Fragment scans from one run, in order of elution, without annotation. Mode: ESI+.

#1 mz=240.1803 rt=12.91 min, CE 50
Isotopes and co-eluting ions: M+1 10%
| m/z | rel. int. |
|---|---|
| 201.012 | 96 |
| 117.651 | 100 |
| 86.187 | 81 |
| 84.958 | 92 |
| 77.295 | 83 |
| 66.583 | 94 |

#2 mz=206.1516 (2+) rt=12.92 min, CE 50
| m/z | rel. int. |
|---|---|
| 261.054 | 36 |
| 241.156 | 34 |
| 206.152 | 100 |
| 115.190 | 31 |
| 94.693 | 36 |
| 94.685 | 31 |
| 93.898 | 32 |
| 88.071 | 26 |
| 84.081 | 53 |
| 54.989 | 35 |

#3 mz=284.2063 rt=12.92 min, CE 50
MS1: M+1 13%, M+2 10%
| m/z | rel. int. |
|---|---|
| 174.517 | 78 |
| 100.559 | 86 |
| 98.351 | 88 |
| 94.746 | 100 |
| 88.271 | 87 |
| 58.400 | 88 |
| 54.729 | 89 |

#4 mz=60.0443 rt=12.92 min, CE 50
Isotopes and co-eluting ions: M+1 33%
| m/z | rel. int. |
|---|---|
| 60.044 | 100 |
| 43.018 | 39 |
| 42.034 | 2 |

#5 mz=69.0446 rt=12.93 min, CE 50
| m/z | rel. int. |
|---|---|
| 69.045 | 100 |
| 40.407 | 11 |

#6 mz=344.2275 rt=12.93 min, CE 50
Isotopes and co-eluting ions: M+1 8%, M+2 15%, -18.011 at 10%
| m/z | rel. int. |
|---|---|
| 184.074 | 87 |
| 143.047 | 54 |
| 123.093 | 53 |
| 81.034 | 100 |
| 70.987 | 51 |
| 57.085 | 53 |

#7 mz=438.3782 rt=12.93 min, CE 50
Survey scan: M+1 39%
| m/z | rel. int. |
|---|---|
| 359.939 | 91 |
| 239.929 | 100 |
| 80.958 | 77 |
| 74.031 | 87 |

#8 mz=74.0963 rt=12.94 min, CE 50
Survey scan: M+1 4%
| m/z | rel. int. |
|---|---|
| 74.096 | 100 |
| 46.065 | 10 |

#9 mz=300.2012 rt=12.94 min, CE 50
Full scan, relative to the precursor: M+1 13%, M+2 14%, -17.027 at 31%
| m/z | rel. int. |
|---|---|
| 130.896 | 100 |
| 106.431 | 87 |
| 92.605 | 86 |
| 58.125 | 83 |
| 56.215 | 87 |
| 54.718 | 90 |

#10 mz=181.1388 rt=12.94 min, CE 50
| m/z | rel. int. |
|---|---|
| 181.139 | 35 |
| 121.087 | 24 |
| 74.078 | 100 |
| 61.059 | 35 |

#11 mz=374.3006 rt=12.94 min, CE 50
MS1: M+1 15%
| m/z | rel. int. |
|---|---|
| 338.100 | 92 |
| 179.218 | 95 |
| 157.874 | 100 |
| 147.975 | 92 |

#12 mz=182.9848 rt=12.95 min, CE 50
| m/z | rel. int. |
|---|---|
| 162.587 | 87 |
| 67.575 | 100 |
| 59.381 | 96 |
| 54.274 | 94 |
| 53.454 | 95 |
| 49.329 | 85 |

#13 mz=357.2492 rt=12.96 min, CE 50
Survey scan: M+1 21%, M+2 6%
| m/z | rel. int. |
|---|---|
| 357.252 | 92 |
| 341.757 | 68 |
| 140.603 | 67 |
| 81.330 | 70 |
| 78.859 | 75 |
| 70.065 | 100 |
| 59.619 | 79 |

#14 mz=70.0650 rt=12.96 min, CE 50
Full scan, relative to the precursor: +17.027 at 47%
| m/z | rel. int. |
|---|---|
| 70.065 | 100 |
| 47.889 | 15 |

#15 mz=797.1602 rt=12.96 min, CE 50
| m/z | rel. int. |
|---|---|
| 446.709 | 81 |
| 285.957 | 87 |
| 248.681 | 100 |
| 125.407 | 91 |
| 123.760 | 80 |
| 101.761 | 94 |

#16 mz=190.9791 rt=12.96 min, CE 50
| m/z | rel. int. |
|---|---|
| 161.722 | 100 |
| 103.215 | 100 |
| 44.186 | 99 |

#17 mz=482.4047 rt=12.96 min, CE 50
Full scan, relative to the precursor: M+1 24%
| m/z | rel. int. |
|---|---|
| 306.796 | 78 |
| 289.179 | 75 |
| 197.921 | 81 |
| 171.476 | 90 |
| 141.291 | 100 |

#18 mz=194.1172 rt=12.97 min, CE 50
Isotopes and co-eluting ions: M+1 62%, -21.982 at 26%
| m/z | rel. int. |
|---|---|
| 194.118 | 75 |
| 135.044 | 100 |
| 107.050 | 25 |
| 58.065 | 25 |

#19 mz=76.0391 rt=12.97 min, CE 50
| m/z | rel. int. |
|---|---|
| 76.040 | 100 |
| 71.552 | 68 |
| 42.612 | 73 |

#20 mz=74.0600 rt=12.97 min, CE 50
| m/z | rel. int. |
|---|---|
| 74.060 | 9 |
| 46.065 | 100 |

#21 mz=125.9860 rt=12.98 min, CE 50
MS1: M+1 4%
| m/z | rel. int. |
|---|---|
| 108.044 | 100 |
| 84.960 | 38 |
| 80.049 | 30 |

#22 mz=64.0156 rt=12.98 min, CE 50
| m/z | rel. int. |
|---|---|
| 59.913 | 100 |
| 53.422 | 76 |

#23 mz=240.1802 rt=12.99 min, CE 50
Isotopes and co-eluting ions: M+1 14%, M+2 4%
| m/z | rel. int. |
|---|---|
| 197.013 | 100 |
| 159.045 | 98 |
| 109.859 | 94 |
| 89.060 | 99 |

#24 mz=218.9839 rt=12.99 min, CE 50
| m/z | rel. int. |
|---|---|
| 154.942 | 100 |
| 77.553 | 84 |
| 75.595 | 73 |

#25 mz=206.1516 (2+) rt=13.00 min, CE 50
| m/z | rel. int. |
|---|---|
| 311.169 | 21 |
| 233.236 | 22 |
| 206.152 | 100 |
| 143.191 | 25 |
| 117.470 | 22 |
| 116.052 | 23 |
| 84.081 | 35 |
| 81.798 | 21 |
| 75.661 | 21 |
| 58.065 | 57 |
| 51.188 | 25 |

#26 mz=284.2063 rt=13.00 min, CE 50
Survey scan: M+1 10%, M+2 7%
| m/z | rel. int. |
|---|---|
| 186.769 | 98 |
| 110.708 | 89 |
| 72.525 | 100 |
| 68.765 | 89 |
| 65.016 | 100 |
| 56.924 | 88 |

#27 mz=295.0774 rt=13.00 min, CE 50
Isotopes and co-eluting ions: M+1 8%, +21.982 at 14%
| m/z | rel. int. |
|---|---|
| 271.891 | 55 |
| 259.955 | 61 |
| 253.879 | 100 |
| 96.112 | 60 |

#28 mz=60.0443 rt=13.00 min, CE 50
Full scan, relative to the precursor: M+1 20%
| m/z | rel. int. |
|---|---|
| 60.044 | 100 |
| 43.018 | 38 |
| 42.034 | 3 |

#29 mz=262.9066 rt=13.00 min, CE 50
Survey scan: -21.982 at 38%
| m/z | rel. int. |
|---|---|
| 199.693 | 90 |
| 171.946 | 95 |
| 157.410 | 92 |
| 147.486 | 83 |
| 117.849 | 100 |
| 98.445 | 82 |
| 89.607 | 84 |
| 74.644 | 83 |
| 65.924 | 87 |
| 53.701 | 97 |

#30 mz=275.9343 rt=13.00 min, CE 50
| m/z | rel. int. |
|---|---|
| 225.802 | 78 |
| 167.781 | 82 |
| 150.884 | 73 |
| 136.932 | 100 |
| 104.358 | 70 |
| 94.167 | 76 |
| 84.209 | 69 |
| 84.143 | 71 |
| 69.238 | 75 |

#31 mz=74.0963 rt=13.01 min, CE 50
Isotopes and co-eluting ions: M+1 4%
| m/z | rel. int. |
|---|---|
| 74.096 | 100 |
| 46.065 | 12 |

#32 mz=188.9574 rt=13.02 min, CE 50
| m/z | rel. int. |
|---|---|
| 106.905 | 100 |
| 79.997 | 52 |
| 42.774 | 53 |

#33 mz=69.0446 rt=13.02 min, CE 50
| m/z | rel. int. |
|---|---|
| 69.045 | 100 |
| 56.437 | 10 |
| 56.113 | 9 |
| 46.307 | 11 |

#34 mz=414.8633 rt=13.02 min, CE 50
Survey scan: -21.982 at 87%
| m/z | rel. int. |
|---|---|
| 171.525 | 100 |
| 135.954 | 94 |
| 71.906 | 88 |
| 58.865 | 84 |

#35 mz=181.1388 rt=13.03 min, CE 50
| m/z | rel. int. |
|---|---|
| 181.139 | 21 |
| 164.112 | 7 |
| 135.114 | 10 |
| 121.088 | 22 |
| 76.094 | 5 |
| 74.078 | 100 |
| 61.059 | 33 |

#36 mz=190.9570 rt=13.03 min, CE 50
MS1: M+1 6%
| m/z | rel. int. |
|---|---|
| 157.570 | 73 |
| 119.197 | 69 |
| 108.905 | 100 |
| 90.488 | 74 |
| 57.434 | 90 |
| 44.008 | 64 |

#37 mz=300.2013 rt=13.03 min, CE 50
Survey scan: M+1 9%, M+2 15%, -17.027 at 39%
| m/z | rel. int. |
|---|---|
| 113.225 | 77 |
| 112.922 | 75 |
| 97.371 | 100 |
| 94.835 | 95 |
| 94.725 | 77 |
| 77.345 | 86 |
| 68.907 | 87 |
| 50.865 | 90 |
| 50.325 | 87 |

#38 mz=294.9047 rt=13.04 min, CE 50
| m/z | rel. int. |
|---|---|
| 175.825 | 79 |
| 113.695 | 78 |
| 110.405 | 100 |
| 69.173 | 97 |
| 51.315 | 80 |

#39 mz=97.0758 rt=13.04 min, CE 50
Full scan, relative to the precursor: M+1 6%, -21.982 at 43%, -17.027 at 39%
| m/z | rel. int. |
|---|---|
| 97.076 | 100 |
| 54.038 | 10 |

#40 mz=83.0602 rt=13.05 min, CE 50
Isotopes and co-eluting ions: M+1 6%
| m/z | rel. int. |
|---|---|
| 83.060 | 28 |
| 42.034 | 100 |

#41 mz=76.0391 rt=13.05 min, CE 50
| m/z | rel. int. |
|---|---|
| 76.039 | 100 |
| 47.035 | 58 |

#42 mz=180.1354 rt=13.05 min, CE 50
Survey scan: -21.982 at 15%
| m/z | rel. int. |
|---|---|
| 180.135 | 27 |
| 120.084 | 29 |
| 74.079 | 56 |
| 73.075 | 100 |
| 61.059 | 30 |

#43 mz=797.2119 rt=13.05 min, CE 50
| m/z | rel. int. |
|---|---|
| 503.200 | 78 |
| 309.920 | 74 |
| 282.010 | 69 |
| 150.984 | 61 |
| 122.897 | 76 |
| 110.071 | 100 |
| 86.096 | 61 |
| 84.081 | 75 |

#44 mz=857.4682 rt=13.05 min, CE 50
| m/z | rel. int. |
|---|---|
| 643.766 | 100 |

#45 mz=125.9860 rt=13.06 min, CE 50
| m/z | rel. int. |
|---|---|
| 113.243 | 27 |
| 108.045 | 100 |
| 105.475 | 24 |
| 94.019 | 23 |
| 77.668 | 23 |
| 64.738 | 23 |

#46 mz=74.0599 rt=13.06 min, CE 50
| m/z | rel. int. |
|---|---|
| 74.060 | 6 |
| 46.065 | 100 |

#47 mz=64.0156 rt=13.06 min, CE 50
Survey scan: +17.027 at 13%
| m/z | rel. int. |
|---|---|
| 60.711 | 100 |
| 47.406 | 82 |
| 44.395 | 97 |

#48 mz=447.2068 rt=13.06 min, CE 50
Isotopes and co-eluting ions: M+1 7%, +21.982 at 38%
| m/z | rel. int. |
|---|---|
| 406.997 | 91 |
| 403.857 | 95 |
| 187.966 | 100 |
| 186.082 | 93 |
| 175.119 | 92 |
| 52.923 | 90 |
| 51.023 | 75 |

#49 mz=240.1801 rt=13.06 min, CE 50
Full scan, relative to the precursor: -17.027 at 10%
| m/z | rel. int. |
|---|---|
| 233.831 | 100 |
| 233.069 | 81 |
| 214.264 | 81 |
| 214.197 | 95 |
| 208.069 | 87 |
| 205.170 | 92 |
| 183.023 | 93 |
| 175.844 | 93 |
| 161.077 | 82 |
| 157.168 | 79 |
| 149.017 | 80 |
| 136.897 | 99 |
| 122.954 | 90 |
| 91.033 | 82 |
| 76.056 | 91 |
| 74.034 | 80 |
| 62.951 | 81 |
| 56.001 | 80 |

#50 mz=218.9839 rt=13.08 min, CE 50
| m/z | rel. int. |
|---|---|
| 176.481 | 86 |
| 154.942 | 100 |
| 137.860 | 78 |
| 136.931 | 97 |
| 82.636 | 86 |
| 55.687 | 78 |

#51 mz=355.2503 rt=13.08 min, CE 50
| m/z | rel. int. |
|---|---|
| 136.560 | 76 |
| 133.917 | 79 |
| 124.584 | 100 |
| 76.464 | 77 |
| 70.065 | 76 |
| 61.243 | 75 |
| 59.601 | 78 |

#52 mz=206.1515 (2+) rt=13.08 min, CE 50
| m/z | rel. int. |
|---|---|
| 371.394 | 22 |
| 206.152 | 100 |
| 133.338 | 22 |
| 93.674 | 22 |
| 84.081 | 53 |
| 74.337 | 22 |
| 58.065 | 29 |
| 55.714 | 25 |

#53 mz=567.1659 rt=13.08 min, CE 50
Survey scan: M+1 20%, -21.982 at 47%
| m/z | rel. int. |
|---|---|
| 301.380 | 91 |
| 250.497 | 87 |
| 210.528 | 96 |
| 195.153 | 91 |
| 72.368 | 100 |

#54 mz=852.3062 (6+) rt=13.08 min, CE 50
| m/z | rel. int. |
|---|---|
| 1578.042 | 96 |
| 1137.145 | 100 |
| 445.036 | 89 |

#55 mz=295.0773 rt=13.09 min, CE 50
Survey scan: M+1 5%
| m/z | rel. int. |
|---|---|
| 114.966 | 100 |
| 69.902 | 95 |
| 60.339 | 94 |

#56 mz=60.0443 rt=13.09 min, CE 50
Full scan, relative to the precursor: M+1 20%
| m/z | rel. int. |
|---|---|
| 60.044 | 100 |
| 43.018 | 37 |
| 42.034 | 2 |

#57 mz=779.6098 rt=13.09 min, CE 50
| m/z | rel. int. |
|---|---|
| 727.223 | 100 |
| 550.335 | 99 |

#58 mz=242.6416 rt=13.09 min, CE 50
| m/z | rel. int. |
|---|---|
| 205.905 | 100 |
| 154.743 | 90 |
| 58.733 | 74 |
| 54.721 | 80 |
| 53.161 | 75 |

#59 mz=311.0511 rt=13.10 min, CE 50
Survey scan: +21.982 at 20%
| m/z | rel. int. |
|---|---|
| 247.467 | 78 |
| 240.305 | 89 |
| 225.363 | 91 |
| 159.312 | 85 |
| 127.862 | 100 |
| 88.696 | 81 |
| 70.586 | 81 |
| 68.481 | 87 |
| 50.655 | 80 |

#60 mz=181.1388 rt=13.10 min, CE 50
| m/z | rel. int. |
|---|---|
| 181.139 | 35 |
| 164.113 | 7 |
| 135.114 | 11 |
| 121.087 | 28 |
| 76.094 | 5 |
| 74.079 | 100 |
| 61.059 | 45 |

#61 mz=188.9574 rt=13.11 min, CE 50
| m/z | rel. int. |
|---|---|
| 184.216 | 48 |
| 145.161 | 50 |
| 106.905 | 100 |
| 84.081 | 54 |

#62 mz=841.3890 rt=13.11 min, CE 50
| m/z | rel. int. |
|---|---|
| 686.434 | 34 |
| 205.807 | 30 |
| 181.918 | 32 |
| 120.081 | 49 |
| 110.072 | 100 |

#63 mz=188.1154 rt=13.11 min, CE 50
| m/z | rel. int. |
|---|---|
| 161.167 | 95 |
| 139.360 | 86 |
| 127.436 | 93 |
| 109.608 | 84 |
| 66.473 | 100 |
| 57.602 | 88 |
| 44.150 | 90 |

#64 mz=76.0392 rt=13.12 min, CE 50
| m/z | rel. int. |
|---|---|
| 76.039 | 100 |
| 72.279 | 51 |
| 57.674 | 60 |
| 40.047 | 44 |

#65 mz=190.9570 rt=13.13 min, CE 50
| m/z | rel. int. |
|---|---|
| 148.704 | 36 |
| 108.904 | 100 |
| 89.787 | 40 |
| 56.890 | 30 |
| 55.869 | 32 |
| 44.426 | 32 |

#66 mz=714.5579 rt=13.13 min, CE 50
| m/z | rel. int. |
|---|---|
| 471.286 | 100 |
| 439.986 | 85 |
| 432.518 | 91 |
| 268.922 | 96 |
| 114.026 | 83 |

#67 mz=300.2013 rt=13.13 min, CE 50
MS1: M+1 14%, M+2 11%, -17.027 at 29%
| m/z | rel. int. |
|---|---|
| 278.852 | 92 |
| 272.154 | 83 |
| 89.060 | 100 |
| 75.396 | 90 |

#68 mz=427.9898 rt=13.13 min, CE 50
| m/z | rel. int. |
|---|---|
| 362.656 | 60 |
| 328.026 | 53 |
| 136.062 | 100 |
| 103.959 | 50 |

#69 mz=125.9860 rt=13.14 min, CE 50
| m/z | rel. int. |
|---|---|
| 123.995 | 40 |
| 108.044 | 100 |
| 96.884 | 41 |
| 84.960 | 48 |

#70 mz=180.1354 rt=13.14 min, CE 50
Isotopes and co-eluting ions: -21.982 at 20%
| m/z | rel. int. |
|---|---|
| 180.137 | 46 |
| 74.903 | 43 |
| 74.079 | 55 |
| 73.075 | 100 |
| 59.054 | 49 |

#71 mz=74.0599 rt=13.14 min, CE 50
| m/z | rel. int. |
|---|---|
| 74.060 | 6 |
| 46.065 | 100 |

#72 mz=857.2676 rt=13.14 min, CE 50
| m/z | rel. int. |
|---|---|
| 1560.280 | 91 |
| 1427.384 | 89 |
| 1381.129 | 93 |
| 1062.028 | 100 |
| 908.261 | 91 |

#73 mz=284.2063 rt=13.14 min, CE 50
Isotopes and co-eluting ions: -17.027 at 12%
| m/z | rel. int. |
|---|---|
| 218.112 | 75 |
| 181.249 | 90 |
| 164.750 | 76 |
| 151.487 | 87 |
| 144.321 | 91 |
| 125.764 | 84 |
| 109.650 | 100 |
| 58.090 | 85 |
| 53.781 | 82 |

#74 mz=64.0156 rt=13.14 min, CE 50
| m/z | rel. int. |
|---|---|
| 59.590 | 100 |
| 48.023 | 98 |

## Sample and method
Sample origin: Homo sapiens (uninfected)
Acquired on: Thermo Orbitrap Exploris 240
Material: red blood cells
Time: 12 h
Treatment: vehicle (DMSO)
Health: uninfected
Sample: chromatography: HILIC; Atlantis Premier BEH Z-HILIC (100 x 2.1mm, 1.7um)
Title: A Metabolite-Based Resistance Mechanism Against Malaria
